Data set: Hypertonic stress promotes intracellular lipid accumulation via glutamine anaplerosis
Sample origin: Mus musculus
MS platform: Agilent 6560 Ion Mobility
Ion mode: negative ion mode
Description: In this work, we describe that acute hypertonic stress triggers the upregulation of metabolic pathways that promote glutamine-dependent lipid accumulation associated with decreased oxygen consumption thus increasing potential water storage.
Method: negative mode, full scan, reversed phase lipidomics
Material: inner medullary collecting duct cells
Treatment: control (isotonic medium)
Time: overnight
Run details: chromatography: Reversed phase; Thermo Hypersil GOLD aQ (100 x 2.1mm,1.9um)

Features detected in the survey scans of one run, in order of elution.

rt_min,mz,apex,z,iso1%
12.53,1636.0902,9.7e3,-,-
12.55,721.5023,1.9e4,-,-
12.55,1271.0156,1.4e4,1,74
12.55,585.4841,9.5e3,-,-
12.55,758.5323,8.7e3,-,-
12.57,522.4897,2.3e4,1,35
12.57,815.5059,1.9e4,-,-
12.57,1421.0425,1.6e4,1,50
12.57,929.5370,1.6e4,1,51
12.58,1603.0983,1.0e4,1,64
12.62,661.5578,1.9e4,1,58
12.62,649.5599,1.3e4,-,-
12.63,895.5702,8.2e3,-,-
12.65,726.5100,1.4e4,1,53
12.65,1524.0869,1.4e4,1,76
12.65,904.5799,1.3e4,1,60
12.65,1464.0527,1.3e4,1,70
12.65,1566.1188,1.2e4,1,81
12.65,1490.0631,1.1e4,1,63
12.65,363.0092,9.1e3,-,-
12.65,1647.1387,8.7e3,-,-
12.65,741.0419,8.6e3,-,-
12.65,226.9959,8.0e3,-,-
12.67,165.0404,2.2e4,-,-
12.67,744.5384,1.8e4,-,-
12.67,307.0035,8.5e3,-,-
12.67,709.0376,8.1e3,-,-
12.67,832.5126,8.1e3,-,-
12.67,381.0074,7.9e3,-,-
12.68,841.5220,1.3e4,1,78
12.68,313.0784,1.2e4,-,-
12.68,745.5283,1.1e4,-,-
12.68,551.0258,8.3e3,-,-
12.68,491.0178,8.2e3,-,-
12.68,515.0211,7.9e3,-,-
12.68,367.0062,7.9e3,-,-
12.68,751.0434,7.7e3,-,-
12.70,782.4988,2.3e4,1,51
12.70,239.0595,1.7e4,-,-
12.70,481.0161,8.7e3,-,-
